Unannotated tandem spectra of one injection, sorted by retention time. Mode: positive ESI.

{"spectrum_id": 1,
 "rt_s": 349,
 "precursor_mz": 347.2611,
 "mass": [95.0837,157.0966,173.1278,175.1496,177.8260,205.1906,209.1220,217.1268,217.1628,233.2254,241.2155,265.2492,269.2374,290.1118,298.3085,303.2451,311.2460,329.2535,330.2563,347.2641],
 "intensity": [6,4,4,5,3,2,3,3,7,3,5,3,2,3,4,4,4,100,22,23]}

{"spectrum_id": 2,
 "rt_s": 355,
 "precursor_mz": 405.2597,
 "mass": [151.1008,163.0752,163.1394,164.0759,169.9185,174.0891,177.1120,184.0732,194.1299,198.0997,213.2166,214.1197,239.1524,257.2389,283.2150,292.0826,301.2753,305.2392,339.1510,345.1490,367.3264,403.2305,403.2939,405.2581],
 "intensity": [16,76,2,11,3,11,8,8,12,9,6,7,27,6,8,9,9,9,6,7,8,3,14,100]}

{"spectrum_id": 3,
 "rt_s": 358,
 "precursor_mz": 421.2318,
 "mass": [139.0741,146.9824,166.0882,178.1165,189.1652,203.0470,221.0480,223.0585,224.1370,232.0793,285.1053,286.1418,297.1369,299.7070,315.1264,321.1462,322.1670,339.2209,360.2699,380.1369,382.1669,403.2219,419.1926,419.2773,421.2359],
 "intensity": [3,10,5,1,3,5,5,2,2,3,3,4,3,3,2,11,3,1,3,2,2,3,7,4,100]}

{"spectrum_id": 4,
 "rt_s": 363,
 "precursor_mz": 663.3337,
 "mass": [89.0588,112.1251,133.0811,177.1147,213.2272,239.0880,257.2436,265.1071,273.1009,301.2729,309.1276,317.1473,361.2006,407.3281,415.2508,539.4127,543.3894,544.3865,552.8044,560.3853,563.4066,583.4416,584.4393,585.4447,619.4026,661.3544,661.4531,663.3344],
 "intensity": [1,1,1,1,1,1,1,1,1,1,1,1,1,1,1,1,10,2,1,1,1,13,3,1,1,1,1,100]}

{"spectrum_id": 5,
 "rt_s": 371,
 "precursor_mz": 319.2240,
 "mass": [89.0602,97.0674,164.1126,173.1379,175.0226,205.1576,246.2363,301.2456,317.1311,319.2231],
 "intensity": [8,7,8,2,2,5,6,6,6,100]}

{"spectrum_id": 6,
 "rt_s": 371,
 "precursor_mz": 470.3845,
 "mass": [82.0723,85.0299,137.1324,141.0896,149.0563,177.1140,200.0667,229.0790,234.1327,247.1254,267.1408,318.1849,341.2849,353.2736,372.1627,383.1855,387.2142,407.3323,424.3275,432.1561,433.2858,451.3644,456.4138,467.2985,468.1862,468.3139,468.3855,470.3902],
 "intensity": [2,20,7,8,11,8,3,13,13,5,8,7,7,8,6,16,10,7,7,10,6,12,3,4,9,4,12,100]}

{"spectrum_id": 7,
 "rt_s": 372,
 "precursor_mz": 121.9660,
 "mass": [93.0729,121.9648],
 "intensity": [12,100]}

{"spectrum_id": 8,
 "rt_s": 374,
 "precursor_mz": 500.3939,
 "mass": [131.0816,133.9711,195.1779,201.1512,236.1509,245.2262,255.2366,271.1786,272.1636,281.2953,291.2401,307.2571,317.2483,326.3133,339.2501,343.2258,353.2652,381.1802,413.1843,438.1975,465.3247,483.3422,497.2575,497.3499,497.3891],
 "intensity": [18,36,24,19,100,17,19,21,26,20,28,13,15,18,21,19,21,25,9,14,20,26,20,14,13]}

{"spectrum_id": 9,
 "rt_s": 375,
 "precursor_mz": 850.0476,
 "mass": [228.9232,237.9524,238.9491,241.1558,265.0637,269.9863,288.0009,291.9431,299.9197,309.1466,319.9466,373.0179,393.2173,399.3035,431.9476,451.9642,513.3491,533.2839,543.9739,563.9691,583.9622,675.9758,676.9948,806.5023,808.0054,808.9981,810.0370,850.0546],
 "intensity": [4,4,4,4,4,3,4,4,6,4,6,4,4,4,6,8,5,4,4,5,5,18,4,4,100,31,4,29]}

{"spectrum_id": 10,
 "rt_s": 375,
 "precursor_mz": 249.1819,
 "mass": [168.1448,183.1768,207.1400,233.1590,249.1793],
 "intensity": [20,23,22,17,100]}

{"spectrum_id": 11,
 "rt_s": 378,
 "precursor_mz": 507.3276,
 "mass": [119.0847,177.1171,179.1189,183.1051,189.1599,207.1726,259.1130,271.2601,279.1108,282.2854,299.1306,300.1405,307.0276,309.1218,311.1203,320.2344,327.2012,333.2385,337.1891,362.3089,407.2055,422.2272,429.3162,452.2114,504.3412,505.3107,505.3479,507.3315],
 "intensity": [6,8,8,6,5,4,4,5,6,5,13,4,6,7,5,4,6,5,5,6,5,6,4,6,7,5,8,100]}

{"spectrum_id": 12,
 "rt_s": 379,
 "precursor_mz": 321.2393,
 "mass": [95.0840,96.0450,99.0836,119.0458,161.1314,163.1100,185.0583,187.1305,193.0620,194.0759,199.0766,211.2011,227.1033,228.1164,229.0667,259.2049,277.2163,285.2498,286.2408,295.1111,297.1282,299.1311,300.1369,303.2499,304.2518,305.2481,319.2243,321.2380],
 "intensity": [5,25,3,3,5,2,16,3,4,3,3,3,13,3,3,4,6,8,4,4,5,14,5,2,4,6,49,100]}

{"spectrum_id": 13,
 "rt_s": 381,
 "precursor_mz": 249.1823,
 "mass": [163.1103,195.1673,209.0778,227.0655,230.1708,232.2244,245.1113,245.9764,249.1793],
 "intensity": [9,11,13,16,9,16,12,10,100]}

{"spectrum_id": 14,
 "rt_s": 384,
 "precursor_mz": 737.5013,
 "mass": [121.1015,181.0888,209.0136,251.0387,281.1673,321.2522,325.1845,325.2838,339.2626,367.2759,369.2532,385.0769,409.2229,415.2559,427.2209,427.2617,437.1588,443.2805,453.2862,509.3321,565.4035,632.4127,693.4283,733.5424,734.5508,735.4034,735.4504,737.5029],
 "intensity": [1,1,1,1,1,1,1,1,1,3,1,1,1,1,1,1,1,1,1,1,1,1,1,1,2,2,3,100]}

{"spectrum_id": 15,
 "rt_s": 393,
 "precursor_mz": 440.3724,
 "mass": [86.0319,89.0613,125.0612,133.0900,179.1738,187.1043,190.1676,199.1446,200.1643,231.2085,237.0700,239.1481,243.2075,253.1023,283.1968,283.2803,287.2365,311.1745,375.1682,387.1755,395.1718,397.2282,405.3004,412.3734,417.2148,421.3459,425.2964,440.3731],
 "intensity": [5,5,6,4,4,4,3,4,5,3,4,3,4,4,8,3,5,4,4,3,4,6,6,3,3,9,3,100]}

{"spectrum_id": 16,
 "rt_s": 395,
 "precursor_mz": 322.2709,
 "mass": [95.0841,137.1331,149.0930,155.1453,159.0762,161.1377,175.1539,196.1655,275.2081,278.2561,282.2563,287.2319,302.1583,305.2505,306.3434,322.2680],
 "intensity": [9,9,8,10,8,9,11,5,9,8,6,12,6,18,4,100]}

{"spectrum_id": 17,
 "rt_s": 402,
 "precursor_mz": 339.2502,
 "mass": [96.9886,111.1221,116.0055,121.0992,127.1103,138.9985,163.0087,205.1590,249.2159,260.0475,263.2291,267.0876,291.1974,293.1679,297.1299,305.2415,314.1470,315.1540,319.2513,320.2659,337.1021,337.1460,339.2472],
 "intensity": [5,9,7,5,10,9,3,11,5,9,10,10,2,4,7,6,3,7,12,7,46,4,100]}

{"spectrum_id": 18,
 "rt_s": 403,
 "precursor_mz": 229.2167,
 "mass": [89.0610,95.0839,97.0660,97.1031,98.1080,101.0598,103.0735,111.0756,117.0951,125.0934,131.1057,151.1501,153.1229,168.1451,187.1696,188.1537,191.1745,209.1962,229.2181],
 "intensity": [31,10,7,10,8,9,14,7,7,7,6,5,6,7,6,5,8,8,100]}

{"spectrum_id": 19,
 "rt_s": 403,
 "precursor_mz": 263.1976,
 "mass": [134.0919,147.1151,153.0802,165.1691,181.1146,205.2011,247.2435,263.2004],
 "intensity": [26,8,12,24,16,19,17,100]}

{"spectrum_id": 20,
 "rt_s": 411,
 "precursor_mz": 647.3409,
 "mass": [89.0550,133.0852,177.1136,239.0808,329.3033,347.2471,355.2831,527.3907,528.3967,529.4045,543.3846,567.3828,567.4461,568.4347,568.4573,569.4562,647.3397],
 "intensity": [1,2,1,1,1,1,1,8,4,1,1,1,7,1,1,1,100]}

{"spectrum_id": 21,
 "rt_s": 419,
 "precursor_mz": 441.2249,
 "mass": [95.0871,97.0973,105.0762,106.0730,117.0885,133.0867,137.0522,142.9421,151.0960,162.9951,171.0971,177.1121,184.0742,185.1407,204.1895,247.0862,261.2167,281.1439,317.2527,347.1680,381.3032,383.3097,384.3282,421.3492,439.2092,439.2766,439.3565,441.2243],
 "intensity": [2,2,2,1,2,2,1,3,7,1,1,4,2,2,2,1,1,1,2,1,1,2,2,3,1,2,4,100]}

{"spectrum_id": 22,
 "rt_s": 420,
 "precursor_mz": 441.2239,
 "mass": [85.1012,98.0303,121.0996,135.0756,139.0770,159.1164,171.1238,177.0852,203.1409,213.1597,217.1891,240.0456,273.1398,293.2239,313.2760,323.1603,346.2753,361.2714,383.3255,385.3056,391.3236,397.3806,399.1367,422.3358,439.2425,439.3531,439.4030,441.2250],
 "intensity": [5,4,5,6,5,7,6,5,6,5,6,4,6,6,5,5,4,5,5,4,5,4,5,4,5,7,4,100]}

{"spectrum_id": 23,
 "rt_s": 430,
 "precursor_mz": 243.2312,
 "mass": [75.0440,85.1005,89.0579,103.0756,119.0788,153.1248,160.1221,171.1400,201.1915,205.1891,215.1988,226.2145,243.2345],
 "intensity": [8,3,8,5,6,4,4,4,6,4,5,7,100]}

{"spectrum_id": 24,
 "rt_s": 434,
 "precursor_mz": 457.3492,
 "mass": [85.0682,95.0832,121.1004,137.0921,149.1344,151.0979,183.0853,187.1473,197.0901,199.0955,218.1847,221.1074,233.1169,242.1886,283.2641,284.2672,315.2767,327.2761,329.2504,335.3382,353.3495,417.1388,419.2072,438.3600,455.2957,455.3241,455.3960,457.3501],
 "intensity": [9,6,6,7,14,8,6,10,6,6,6,5,5,8,16,5,6,5,5,6,5,5,6,8,8,7,11,100]}

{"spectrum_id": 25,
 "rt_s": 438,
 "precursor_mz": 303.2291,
 "mass": [163.1065,231.1178,234.9049,263.0539,301.0464,303.2278],
 "intensity": [6,8,7,6,4,100]}

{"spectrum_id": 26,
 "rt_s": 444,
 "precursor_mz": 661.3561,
 "mass": [128.1561,177.1135,231.0553,287.1507,309.1313,335.2319,335.2624,337.1142,339.1668,347.2529,364.2381,371.2289,387.2215,399.0480,418.0540,496.3818,537.4358,541.4013,542.4089,559.3183,581.3970,581.4658,582.4824,583.4677,659.3955,659.4585,659.4826,661.3531],
 "intensity": [1,3,2,1,1,2,4,2,2,6,1,2,2,2,1,2,1,8,2,2,2,4,3,2,2,2,2,100]}

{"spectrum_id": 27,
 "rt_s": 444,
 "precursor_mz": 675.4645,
 "mass": [137.0987,170.0655,177.1080,197.1898,215.2072,255.2648,259.1198,277.0976,281.1768,293.2137,295.2062,305.1987,309.2879,335.2518,347.2543,348.2667,363.2881,364.2383,375.2922,416.2476,423.2291,548.3615,572.8818,659.4935,672.4396,672.9276,673.4417,675.4600],
 "intensity": [9,6,6,7,8,6,9,6,5,6,6,6,6,5,30,6,10,10,7,7,6,6,6,9,10,10,13,100]}

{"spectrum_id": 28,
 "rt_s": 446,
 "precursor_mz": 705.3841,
 "mass": [89.0598,95.0824,133.0848,177.1119,184.0795,192.9470,231.1716,265.1018,283.2005,295.1435,351.2268,351.2835,375.2820,376.2959,379.2979,383.1336,385.2729,462.3425,467.2289,579.9892,585.4438,601.4504,625.4858,626.5008,702.4784,703.4435,703.4888,705.3842],
 "intensity": [2,3,5,10,3,2,3,3,2,2,4,4,5,3,3,2,2,2,2,2,5,2,11,5,4,4,3,100]}

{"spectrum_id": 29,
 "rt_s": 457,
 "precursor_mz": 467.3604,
 "mass": [115.0750,128.0750,156.9902,175.1470,193.1447,201.1625,213.1684,241.2042,243.2096,251.1612,257.1603,267.1411,271.2002,331.1774,372.2003,385.3312,407.0984,407.3266,408.3340,409.2768,409.3385,419.1687,419.3393,421.3504,423.2004,450.3943,465.2665,465.3235],
 "intensity": [9,9,7,6,5,7,7,10,5,6,4,6,4,4,14,5,4,100,20,5,6,4,5,9,6,6,13,22]}

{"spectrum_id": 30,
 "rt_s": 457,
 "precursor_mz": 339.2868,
 "mass": [111.1187,113.1288,123.1100,139.1489,141.1263,141.9965,158.0846,165.0845,167.1405,185.1090,189.0021,191.1371,195.1337,195.1732,207.2086,209.0772,219.0223,229.1211,255.2377,261.2507,273.2657,275.2036,293.2420,319.2949,337.1068,337.2341,337.2731,339.2820],
 "intensity": [14,13,14,17,12,14,11,11,11,9,15,11,14,10,10,11,11,11,12,8,13,10,16,14,89,26,9,100]}

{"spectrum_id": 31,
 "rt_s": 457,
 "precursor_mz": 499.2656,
 "mass": [124.0854,140.0676,142.9376,161.1003,169.1224,183.1309,203.1842,219.1781,223.1213,235.1369,249.1481,287.2023,327.3146,332.2400,345.2277,356.2660,379.3139,380.2407,399.2888,419.3078,420.3177,439.3244,462.4102,465.3688,483.3860,496.3655,497.3602,499.2665],
 "intensity": [2,2,3,3,2,1,2,2,2,2,3,2,2,2,1,3,1,2,4,3,1,2,1,1,2,2,17,100]}

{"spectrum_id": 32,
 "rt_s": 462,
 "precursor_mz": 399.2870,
 "mass": [113.0982,117.0889,142.1235,147.9171,177.0903,203.1931,212.2001,235.0523,245.1285,271.2301,283.1120,299.1680,311.1735,322.1814,327.2588,327.9923,329.2024,339.2404,355.2667,356.3827,365.3340,379.3213,381.2933,397.1207,397.1819,397.2770,397.3295,399.2870],
 "intensity": [9,5,5,2,5,9,3,10,4,7,5,12,6,5,5,3,8,6,4,8,4,6,4,4,11,8,21,100]}

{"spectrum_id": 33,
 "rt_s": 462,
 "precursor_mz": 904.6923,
 "mass": [115.1110,117.0903,158.1543,159.1355,173.1532,174.1549,191.1624,225.0905,231.1943,247.1288,265.0993,289.2358,290.2378,367.2932,441.3608,447.2761,487.3788,525.3858,543.2854,574.3912,643.1161,647.4202,886.6291,887.6506,888.6746,900.6132,902.6107,904.6855],
 "intensity": [21,5,2,2,34,3,4,2,4,3,2,5,2,3,2,2,3,2,3,3,2,2,2,2,2,2,2,100]}

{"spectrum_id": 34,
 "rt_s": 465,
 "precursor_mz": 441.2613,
 "mass": [95.0878,115.1102,117.0898,123.1127,135.1222,155.0681,159.1396,161.1324,197.1154,199.1535,223.0175,227.1820,235.0639,242.2833,253.1341,276.2373,353.2443,369.3095,381.2232,385.0370,395.2592,407.3618,423.3618,436.2675,439.2103,439.3173,439.3779,441.2592],
 "intensity": [6,1,2,3,2,2,2,2,1,1,1,2,1,2,1,2,1,1,1,1,1,1,1,1,1,9,2,100]}

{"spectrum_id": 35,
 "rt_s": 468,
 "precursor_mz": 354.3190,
 "mass": [99.0755,135.1305,159.1158,163.1524,178.1690,207.1684,211.2052,236.2345,250.1793,253.2540,262.2528,274.9793,290.2495,307.2656,308.2672,308.2997,309.2691,313.2862,315.2423,321.2855,331.3055,332.3067,335.3055,337.3022,339.1217,349.3117,352.2093,354.3216],
 "intensity": [18,16,16,14,10,11,10,13,16,16,10,8,8,100,28,15,12,23,13,12,18,17,13,8,14,12,10,37]}

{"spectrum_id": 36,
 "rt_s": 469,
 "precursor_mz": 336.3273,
 "mass": [107.0836,109.1049,123.1222,127.1523,151.1082,163.1443,165.8739,175.1434,179.1434,227.1938,239.1970,241.2081,261.2596,279.2786,288.2692,297.2726,301.2997,317.2765,318.2228,334.3102],
 "intensity": [61,100,61,56,53,52,36,38,31,33,40,35,35,41,40,42,33,36,32,43]}

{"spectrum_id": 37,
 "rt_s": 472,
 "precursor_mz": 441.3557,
 "mass": [133.1006,135.1223,141.0932,163.1471,169.1650,187.1255,189.1640,192.0794,194.0902,223.7930,237.2209,253.2184,254.2203,254.7975,255.2383,311.1797,323.2701,353.3292,365.2990,377.3120,380.2529,401.2037,425.3560,425.3890,438.4782,439.3117,441.3558],
 "intensity": [6,7,5,3,7,7,6,4,8,1,8,4,2,3,5,4,4,3,4,3,4,5,4,4,5,3,100]}

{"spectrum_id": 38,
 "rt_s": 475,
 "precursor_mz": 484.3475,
 "mass": [81.0310,87.0446,101.0965,115.1113,117.0903,173.1524,175.1303,185.1352,214.1592,231.1924,232.2056,233.1734,234.1741,249.2064,255.1526,291.2178,307.2505,311.2147,312.2241,347.2825,369.2625,370.2621,387.2736,427.3091,429.2799,430.2883,482.3671,482.4187],
 "intensity": [25,7,6,42,36,100,19,13,6,26,5,12,5,17,6,15,6,6,5,6,8,6,7,13,8,8,8,10]}

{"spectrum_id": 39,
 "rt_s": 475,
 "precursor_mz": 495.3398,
 "mass": [81.0305,98.9168,115.0734,115.1107,117.0932,173.1526,213.1042,214.1537,217.1877,231.1915,232.1992,235.1558,243.1759,263.0856,271.1458,272.2024,289.2332,299.2660,326.2760,391.2977,421.2171,443.3016,446.2559,475.4064,476.4377,493.3373,493.3841,495.3412],
 "intensity": [5,3,4,4,6,28,3,7,5,5,4,3,3,3,3,3,4,4,3,3,3,3,3,3,4,3,3,100]}

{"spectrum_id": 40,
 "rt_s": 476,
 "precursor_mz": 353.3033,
 "mass": [89.0253,89.0407,95.0004,117.0583,135.1244,145.0798,152.0385,181.1178,195.1640,227.1392,229.0484,249.1498,261.2407,290.2567,307.2664,313.2863,331.2910,332.2330,349.2440,351.1677,351.1899,351.2365],
 "intensity": [99,70,84,94,51,86,80,49,46,28,33,78,74,39,88,99,49,30,54,46,57,100]}

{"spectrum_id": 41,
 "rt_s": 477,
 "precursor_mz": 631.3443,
 "mass": [96.0873,105.0656,166.0719,172.0968,177.1128,191.1022,197.1339,227.1919,231.1487,237.1482,249.1553,261.1486,265.1634,277.1819,291.1609,292.2275,313.3080,317.1815,351.1830,377.1893,481.3404,511.3965,551.4611,551.4947,552.4590,553.4614,564.2634,629.4255],
 "intensity": [53,45,39,47,68,49,45,40,45,55,54,52,55,41,64,49,50,63,44,39,44,100,82,52,83,66,54,78]}

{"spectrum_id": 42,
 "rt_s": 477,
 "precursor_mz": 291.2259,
 "mass": [109.1070,231.2288,233.0949,242.1317,249.1244,273.2779],
 "intensity": [94,23,38,62,51,100]}

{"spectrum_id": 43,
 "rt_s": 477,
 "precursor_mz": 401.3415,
 "mass": [86.0342,93.0657,109.1027,123.0694,145.0994,152.1091,157.1066,159.1080,162.0947,173.0763,173.1190,175.1045,176.1367,185.1461,193.1837,199.1339,245.1795,247.1627,253.2017,257.1868,285.2860,291.2665,304.3017,324.3331,367.3749,383.3155,399.2119,401.3357],
 "intensity": [6,8,10,6,6,7,13,6,6,7,6,8,6,6,7,6,7,7,10,8,12,6,6,8,7,8,8,100]}

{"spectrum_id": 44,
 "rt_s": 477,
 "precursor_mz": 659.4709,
 "mass": [166.0993,177.1159,207.0867,210.1340,245.1417,265.1977,283.1390,287.1599,300.3018,311.2639,312.2618,312.2977,331.2297,338.1451,353.2927,363.1798,375.1940,375.2449,377.1740,391.2838,397.3278,405.2631,561.4315,632.9279,655.4934,656.4639,657.4302,657.4802],
 "intensity": [48,59,59,61,51,52,63,73,63,49,54,80,51,63,60,69,67,76,52,79,51,71,64,63,52,54,100,81]}

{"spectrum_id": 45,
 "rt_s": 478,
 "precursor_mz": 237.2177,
 "mass": [93.0654,95.0838,97.0604,97.1022,99.1147,107.0811,111.1027,112.0691,127.0757,177.1516,219.2141,220.2196],
 "intensity": [35,26,17,18,28,15,22,28,31,21,100,21]}

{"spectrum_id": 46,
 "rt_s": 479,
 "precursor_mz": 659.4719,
 "mass": [89.0641,133.0776,159.1239,171.0720,171.1212,177.1104,210.2325,252.1979,291.1910,292.1136,311.2599,312.2928,313.3101,333.1895,335.1963,342.1726,345.2383,361.2229,375.1987,377.2361,391.2531,441.3302,449.3024,473.3145,530.3644,615.4701,639.4836,659.4771],
 "intensity": [3,3,3,2,2,3,2,2,2,2,2,1,3,1,2,1,1,2,4,2,1,2,2,2,1,1,1,100]}

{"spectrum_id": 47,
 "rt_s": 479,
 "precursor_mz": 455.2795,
 "mass": [109.1062,111.0458,135.1159,145.1030,157.1017,159.1198,187.1364,193.1275,197.1829,201.1406,227.0919,231.9316,237.1592,261.2345,267.2447,269.1913,279.1978,292.1836,309.1433,317.2102,383.1964,415.2054,418.3900,438.4132,440.3772,447.1661,453.3467,453.4108],
 "intensity": [71,53,28,57,55,56,39,53,43,48,45,100,34,65,35,56,37,34,56,56,31,75,77,43,48,38,86,60]}

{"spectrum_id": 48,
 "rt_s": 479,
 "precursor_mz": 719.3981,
 "mass": [97.0610,115.0782,137.0918,167.0850,192.8820,235.1683,239.0814,262.1678,287.1431,337.0968,353.1853,425.3148,433.1182,441.0294,467.3465,496.4169,599.4424,599.5217,600.4397,620.4885,639.4117,639.4801,650.9434,664.4344,701.4679,717.4160,717.4714,717.5460],
 "intensity": [39,55,28,30,36,28,36,35,32,44,31,29,29,40,29,30,100,80,77,30,27,67,32,36,47,40,40,46]}

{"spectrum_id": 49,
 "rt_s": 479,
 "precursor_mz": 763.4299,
 "mass": [177.1618,195.1599,197.0771,225.9477,234.1871,309.1308,329.1404,375.2647,391.2673,397.3019,407.2801,423.2922,455.2815,508.4120,544.3737,599.4700,643.4034,643.4873,644.4690,644.5007,683.5377,684.4562,760.5604,761.3405,761.4625,761.4863,761.5416,761.5850],
 "intensity": [47,41,46,40,40,38,42,41,36,36,47,37,34,41,51,51,60,100,42,49,44,57,37,37,36,38,50,36]}

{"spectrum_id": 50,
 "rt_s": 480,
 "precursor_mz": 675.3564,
 "mass": [87.0576,99.0779,101.0957,110.0758,117.0995,140.0851,161.1246,175.1399,175.1574,233.1625,265.0875,285.1548,297.1944,307.2949,362.2331,367.1944,375.2730,393.3205,401.2909,483.3764,521.4179,555.3848,555.4368,595.4429,671.4584,673.4163,673.4624,675.3496],
 "intensity": [3,3,3,3,6,3,3,3,3,3,3,4,4,3,3,3,3,3,3,4,3,8,7,6,3,7,9,100]}

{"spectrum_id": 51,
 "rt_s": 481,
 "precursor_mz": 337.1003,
 "mass": [97.1021,101.0599,126.9909,137.1295,139.0775,149.1004,153.1266,173.1274,181.0395,183.1770,184.1828,217.9825,237.0253,241.1067,255.2505,257.1721,258.1850,275.2813,287.9294,319.2896,335.1741,335.2599,337.1003],
 "intensity": [9,7,10,4,7,3,7,9,11,9,12,3,5,4,6,7,8,12,2,9,4,3,100]}

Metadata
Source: Homo sapiens
Acquired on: maXis
Preparation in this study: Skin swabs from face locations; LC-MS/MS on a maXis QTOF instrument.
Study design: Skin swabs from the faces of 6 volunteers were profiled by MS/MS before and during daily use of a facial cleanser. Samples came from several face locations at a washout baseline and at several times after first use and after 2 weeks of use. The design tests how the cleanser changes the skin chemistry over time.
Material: facial skin swab
Treatment: Colgate facial cleanser
Time: day 14, 84 hours after use
Dataset: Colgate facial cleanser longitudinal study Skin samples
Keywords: Facial cleanser, skin, temporal
